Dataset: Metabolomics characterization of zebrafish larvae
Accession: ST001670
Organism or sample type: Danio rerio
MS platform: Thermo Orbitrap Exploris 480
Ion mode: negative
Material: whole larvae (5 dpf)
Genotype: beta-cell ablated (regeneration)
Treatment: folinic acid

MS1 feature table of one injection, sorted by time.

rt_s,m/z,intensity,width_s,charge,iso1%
375,217.083,4.0e5,5,-,-
375,300.193,2.8e5,4,-,-
375,199.073,2.6e5,4,-,-
375,340.224,1.6e5,5,-,-
375,225.088,1.6e5,4,-,-
375,318.062,1.1e5,4,-,-
375,414.236,1.1e5,4,-,-
375,138.020,9.5e4,4,-,-
375,302.212,8.6e4,7,-,-
375,340.054,8.5e4,4,-,-
375,314.209,7.9e4,5,-,-
375,457.115,7.5e4,3,-,-
375,154.062,7.2e4,12,-,-
375,397.246,6.8e4,5,-,-
375,196.073,6.7e4,4,-,-
375,157.025,6.7e4,4,-,-
375,158.939,5.7e4,22,-,-
376,259.013,3.9e5,9,-,-
376,247.112,2.8e5,4,-,-
376,261.028,2.2e5,5,-,-
376,167.061,1.8e5,4,-,-
376,194.049,1.2e5,4,-,-
376,265.119,1.2e5,3,-,-
376,429.090,1.0e5,4,-,-
376,242.078,8.9e4,6,-,-
376,192.051,8.9e4,4,-,-
376,105.019,8.8e4,9,-,-
376,406.107,8.6e4,16,-,-
376,236.060,7.5e4,4,-,-
376,166.013,6.8e4,5,-,-
376,221.093,2.8e5,3,-,-
376,96.970,2.1e5,14,-,-
376,250.058,1.7e5,5,-,-
376,178.026,1.6e5,7,-,-
376,330.204,1.3e5,6,-,-
376,180.082,1.2e5,8,-,-
376,119.026,1.1e5,3,-,-
376,189.040,1.1e5,6,-,-
376,245.971,6.9e4,3,-,-
376,151.056,6.0e4,4,-,-
376,371.230,5.5e4,5,-,-
377,244.015,4.6e5,5,-,-
377,343.123,3.4e5,5,-,-
377,199.038,3.1e5,6,-,-
377,317.126,3.0e5,4,-,-
377,279.135,2.9e5,4,-,-
377,474.236,2.0e5,3,-,-
377,625.359,1.2e5,8,1,53
377,342.119,1.1e5,3,-,-
377,266.115,8.9e4,4,-,-
377,350.109,7.8e4,5,-,-
377,185.003,6.9e4,5,-,-
377,261.125,6.8e4,4,-,-
377,265.138,6.1e4,4,-,-
378,251.104,3.4e5,4,1,14
378,346.079,2.2e5,4,-,-
378,286.177,1.2e5,5,-,-
378,457.267,9.6e4,5,-,-
378,762.943,7.7e4,3,2,82
378,394.103,6.7e4,3,-,-
378,332.062,5.9e4,3,-,-
378,720.897,5.2e5,4,2,70
378,215.140,4.1e5,3,1,12
378,405.104,3.9e5,16,-,-
378,95.025,2.8e5,29,-,-
378,257.078,2.6e5,3,-,-
378,180.053,2.5e5,12,-,-
378,385.246,2.5e5,3,1,22
378,134.049,2.4e5,4,-,-
378,292.130,1.7e5,3,-,-
378,316.188,1.6e5,4,-,-
378,195.061,1.4e5,5,-,-
378,887.450,1.3e5,10,-,-
378,160.043,1.2e5,5,-,-
378,108.029,1.0e5,8,-,-
378,177.050,1.0e5,5,-,-
378,227.168,9.0e4,3,-,-
378,279.060,8.3e4,3,-,-
378,734.913,7.0e4,3,2,94
378,344.040,6.8e4,14,-,-
378,302.052,6.0e4,5,-,-
378,302.172,5.8e4,4,-,-
378,534.147,5.7e4,3,-,-
379,242.034,6.2e5,5,1,7
379,203.056,5.9e5,19,-,-
379,373.078,4.3e5,18,1,16
379,227.961,2.9e5,5,-,-
379,272.058,2.2e5,3,-,-
379,320.063,1.9e5,5,-,-
379,229.083,1.5e5,5,-,-
379,388.091,1.2e5,5,-,-
379,400.090,5.7e4,7,-,-
380,210.104,1.7e5,4,-,-
380,728.895,1.4e5,6,2,83
380,256.109,1.2e5,3,-,-
380,290.115,9.6e4,5,-,-
380,326.209,7.8e4,6,-,-
380,253.110,7.7e4,4,-,-
380,304.034,7.3e4,11,-,-
380,272.162,6.3e5,4,1,16
380,287.052,1.6e5,5,-,-
380,308.138,1.2e5,4,-,-
380,737.899,6.2e4,5,-,-
381,387.134,3.3e5,5,1,23
381,247.094,2.7e5,5,1,14
381,325.060,2.3e5,15,-,-
381,206.094,1.5e5,9,-,-
381,204.059,6.7e4,19,-,-
381,312.193,6.1e4,3,-,-
381,135.895,5.5e4,14,-,-
381,204.024,5.5e4,5,-,-
382,134.895,3.9e5,16,-,-
382,238.996,2.7e5,22,-,-
382,136.892,1.5e5,14,-,-
382,401.183,1.4e5,4,-,-
382,240.993,1.4e5,14,-,-
382,278.115,1.2e5,4,-,-
382,443.077,1.1e5,11,1,22
382,527.144,9.1e4,10,1,37
382,271.023,8.2e4,14,-,-
382,232.138,6.0e4,8,-,-
382,202.069,5.6e4,13,-,-
383,252.074,3.3e5,10,1,14
383,161.046,3.3e5,13,1,7
383,339.075,1.8e5,12,-,-
383,197.003,1.7e5,4,-,-
383,189.020,1.7e5,12,-,-
383,887.952,1.2e5,12,2,65
383,341.055,9.9e4,18,-,-
383,255.009,6.2e4,15,-,-
383,357.086,1.2e5,15,-,-
383,264.051,1.2e5,10,-,-
383,73.030,6.7e4,14,-,-
383,197.022,5.7e4,5,-,-
384,305.081,2.1e5,7,1,19
384,281.029,9.1e4,8,-,-
384,307.049,5.9e4,11,-,-
385,103.022,3.7e5,11,-,-
385,441.081,3.2e5,12,1,19
385,319.097,1.2e5,8,-,-
385,221.958,1.1e5,8,-,-
385,75.036,8.4e4,9,-,-
385,203.036,8.4e4,8,-,-
385,218.964,5.7e4,10,-,-
385,311.089,5.5e4,6,-,-
385,231.135,5.3e5,7,-,-
385,283.068,1.1e5,7,-,-
385,304.138,8.2e4,4,-,-
385,219.955,6.9e4,10,-,-
385,261.041,5.9e4,8,-,-
385,296.087,5.6e4,6,-,-
386,201.125,5.5e5,5,1,10
386,297.090,2.6e5,5,-,-
386,287.037,8.5e4,10,-,-
386,178.991,7.6e4,12,-,-
386,101.061,5.7e4,6,-,-
387,203.067,3.4e5,6,-,-
387,280.086,2.4e5,5,-,-
387,223.002,1.3e5,11,-,-
387,109.986,1.1e5,68,-,-
387,173.057,1.0e5,6,-,-
387,194.906,9.5e4,12,-,-
387,235.109,7.4e4,5,-,-
387,223.028,8.7e4,6,-,-
388,121.041,8.9e4,10,-,-
389,132.868,1.6e5,5,-,-
389,300.136,2.0e5,14,1,19
389,134.865,9.7e4,6,-,-
389,125.900,7.7e4,18,-,-
389,180.082,5.5e4,5,-,-
389,275.075,5.5e4,6,-,-
390,187.072,5.0e5,8,1,10
390,276.078,4.6e5,7,-,-
390,196.090,2.1e5,8,-,-
390,115.004,1.7e5,5,-,-
390,179.038,1.3e5,18,-,-
391,117.019,5.6e5,5,-,-
391,290.945,3.9e5,9,1,12
391,346.089,3.8e5,5,1,13
391,281.095,3.6e5,9,-,-
391,274.950,1.4e5,9,-,-
391,244.130,1.1e5,10,-,-
391,271.087,1.1e5,7,-,-
391,93.009,5.1e5,10,-,-
391,226.012,2.4e5,9,-,-
391,280.093,6.5e4,7,-,-
391,312.056,6.1e4,8,-,-
391,229.000,5.8e4,12,-,-
392,295.049,2.4e5,8,-,-
392,294.064,6.5e4,5,-,-
393,99.009,2.7e5,20,-,-
393,123.902,1.7e5,20,-,-
393,367.052,6.5e4,7,-,-
393,174.017,6.4e5,8,-,-
393,142.999,3.8e5,9,1,8
393,228.000,2.2e5,12,-,-
393,271.106,1.9e5,7,-,-
393,228.009,7.6e4,8,-,-
393,236.005,7.3e4,10,-,-
393,71.014,5.7e4,16,-,-
393,175.015,5.6e4,10,-,-
394,133.016,2.9e5,6,-,-
394,254.015,1.9e5,12,-,-
394,160.044,1.7e5,6,-,-
394,217.119,1.5e5,7,-,-
394,151.040,1.5e5,7,-,-
394,376.122,1.5e5,11,-,-
394,218.030,1.2e5,8,-,-
395,88.004,4.2e5,14,-,-
395,387.113,4.0e5,6,1,24
395,169.995,1.3e5,33,-,-
395,258.071,1.1e5,5,-,-
395,758.208,7.6e4,4,-,-
395,216.015,5.7e4,10,-,-
395,502.157,4.5e5,5,1,29
395,202.988,2.4e5,40,-,-
395,355.162,2.2e5,5,1,17
397,210.088,3.3e5,7,1,12
397,152.124,1.2e5,9,-,-
397,188.972,1.1e5,18,-,-
397,233.093,9.5e4,7,-,-
398,144.923,6.5e4,14,-,-
398,242.991,6.4e4,7,-,-
398,273.109,2.9e5,5,1,14
399,126.965,4.5e5,42,-,-
399,139.026,3.3e5,12,-,-
399,202.066,7.5e4,40,-,-
399,312.193,6.2e4,6,-,-
399,304.034,6.0e4,9,-,-
399,172.994,5.6e4,19,-,-
400,299.071,1.8e5,7,-,-
400,271.070,1.3e5,6,-,-
400,419.118,9.6e4,7,-,-
400,462.151,8.0e4,6,-,-
400,285.086,7.9e4,7,-,-
400,318.082,7.1e4,8,-,-
400,441.100,5.6e4,7,-,-
400,415.123,2.7e5,7,1,21
400,154.026,1.0e5,6,-,-
400,344.040,8.4e4,4,-,-
400,407.172,7.6e4,5,-,-
400,226.115,7.3e4,10,-,-
401,237.076,1.8e5,7,-,-
401,290.020,1.4e5,6,-,-
401,100.934,1.2e5,14,-,-
401,495.147,1.2e5,6,-,-
401,204.080,1.1e5,6,-,-
401,164.061,1.1e5,8,-,-
401,173.057,1.1e5,7,-,-
401,358.119,8.1e4,8,-,-
401,304.066,8.1e4,8,-,-
401,294.038,7.1e4,8,-,-
401,216.114,6.8e4,6,-,-
402,473.165,3.5e5,6,1,22
402,169.081,1.6e5,12,-,-
402,272.056,1.5e5,7,-,-
402,187.010,1.3e5,43,-,-
402,183.029,8.3e4,10,-,-
402,390.144,7.2e4,5,-,-
402,305.045,7.0e4,10,-,-
402,260.104,6.5e4,6,-,-
402,219.077,5.9e4,7,-,-
402,243.068,2.1e5,5,-,-
402,159.066,1.8e5,6,-,-
402,201.004,1.7e5,16,-,-
402,157.014,9.3e4,10,-,-
402,386.120,9.2e4,6,-,-
402,423.140,6.6e4,5,-,-
402,368.162,6.1e4,5,-,-
402,428.106,5.6e4,5,-,-
403,260.060,2.5e5,7,-,-
403,172.070,2.4e5,5,-,-
403,232.059,1.9e5,6,-,-
403,195.992,1.8e5,5,-,-
403,128.035,1.6e5,3,-,-
403,246.075,1.4e5,6,-,-
403,219.015,1.2e5,20,-,-
403,190.081,1.1e5,5,-,-
403,91.004,1.1e5,19,-,-
403,152.060,1.1e5,5,-,-
403,328.188,9.9e4,12,-,-
403,173.082,9.6e4,5,-,-
403,225.057,8.4e4,5,-,-
403,714.191,8.2e4,5,-,-
403,417.139,6.5e4,3,-,-
404,147.045,6.0e5,7,1,10
404,301.098,2.3e5,5,-,-
404,174.099,2.0e5,7,-,-
404,146.046,2.0e5,5,-,-
404,163.025,1.2e5,12,-,-
404,248.060,8.6e4,6,-,-
404,351.132,8.6e4,5,-,-
404,192.067,7.3e4,9,-,-
404,235.076,6.7e4,7,-,-
404,202.044,5.4e4,16,-,-
404,517.205,2.3e5,5,1,33
404,165.068,8.9e4,7,-,-
404,302.107,8.3e4,8,-,-
404,314.019,6.9e4,5,-,-
405,88.004,4.1e5,11,-,-
405,215.067,1.3e5,6,-,-
406,101.024,4.1e5,3,-,-
406,147.030,3.2e5,14,-,-
406,194.906,2.1e5,9,-,-
406,254.100,1.6e5,6,-,-
406,317.148,1.5e5,5,-,-
406,171.066,1.3e5,18,-,-
406,201.077,1.3e5,7,-,-
406,320.063,6.4e4,5,-,-
406,191.020,3.0e5,18,-,-
406,242.078,2.2e5,6,-,-
406,208.935,1.1e5,7,-,-
406,195.075,7.6e4,6,-,-
407,227.140,2.7e5,14,-,-
407,105.019,1.6e5,30,-,-
407,172.958,1.5e5,21,-,-
407,178.053,1.5e5,16,-,-
407,242.034,8.3e4,4,-,-
407,171.030,8.1e4,14,-,-
407,317.092,7.4e4,5,-,-
407,241.012,6.6e4,5,-,-
407,202.029,6.2e4,6,-,-
407,430.694,6.1e4,5,2,56
408,269.055,5.0e5,4,-,-
408,226.075,5.0e5,5,-,-
408,198.075,3.0e5,7,1,11
408,283.164,2.9e5,4,-,-
408,212.090,2.6e5,7,-,-
408,233.078,1.9e5,10,1,13
408,268.122,1.5e5,6,-,-
408,271.052,1.4e5,4,-,-
408,297.090,1.4e5,5,-,-
408,149.028,1.1e5,6,-,-
408,274.061,8.8e4,6,-,-
408,280.086,8.8e4,4,-,-
408,224.023,8.7e4,4,-,-
408,296.074,7.7e4,4,-,-
408,231.135,7.1e4,10,-,-
408,294.110,7.0e4,4,-,-
408,250.112,6.5e4,5,-,-
408,255.084,5.7e4,13,-,-
408,279.075,5.6e4,3,-,-
408,105.038,2.9e5,6,-,-
408,346.066,2.3e5,7,-,-
408,158.082,1.9e5,7,-,-
408,108.029,1.9e5,18,-,-
408,187.072,1.3e5,5,-,-
409,152.986,5.1e5,5,-,-
409,282.941,2.3e5,4,-,-
409,288.076,8.3e4,12,-,-
409,528.755,7.5e4,9,-,-
409,272.099,6.1e4,7,-,-
409,262.998,5.6e4,4,-,-
410,313.043,4.2e5,5,1,14
410,318.060,1.9e5,5,-,-
410,254.089,1.0e5,5,-,-
410,364.092,9.0e4,6,-,-
410,194.013,8.0e4,6,-,-
411,357.031,4.9e5,5,1,16
411,426.109,4.2e5,5,1,17
411,266.946,1.9e5,8,-,-
411,183.016,1.6e5,10,-,-
411,381.124,1.3e5,5,-,-
411,334.042,1.3e5,6,-,-
411,122.000,1.3e5,7,-,-
411,124.015,1.1e5,5,-,-
411,359.048,1.1e5,8,-,-
411,320.098,1.0e5,7,-,-
411,249.024,9.3e4,5,-,-
411,373.006,7.2e4,5,-,-
411,425.059,5.5e4,7,-,-
412,168.018,4.2e5,7,1,7
412,121.030,2.4e5,5,-,-
412,166.003,1.5e5,6,-,-
412,333.034,1.2e5,5,-,-
412,235.009,7.3e4,5,-,-
412,202.091,6.7e4,27,-,-
412,423.686,6.7e4,7,-,-
413,103.015,1.6e5,65,-,-
413,424.122,9.9e4,5,-,-
413,450.113,7.8e4,5,-,-
414,286.098,1.2e5,5,-,-
414,521.747,1.1e5,10,2,48
414,119.026,1.0e5,3,-,-
415,117.046,1.6e5,72,-,-
415,313.060,7.2e4,4,-,-
415,76.040,5.5e5,3,-,-
415,317.073,1.8e5,24,-,-
415,289.061,1.4e5,3,-,-
415,220.958,9.1e4,5,-,-
415,179.030,7.3e4,10,-,-
416,155.002,5.9e5,66,-,-
416,210.089,2.5e5,6,-,-
416,333.117,2.3e5,6,-,-
416,127.001,2.2e5,44,-,-
416,369.069,2.1e5,7,-,-
416,187.109,1.8e5,14,-,-
416,103.022,1.4e5,5,-,-
416,123.037,1.3e5,5,-,-
416,473.262,1.3e5,5,-,-
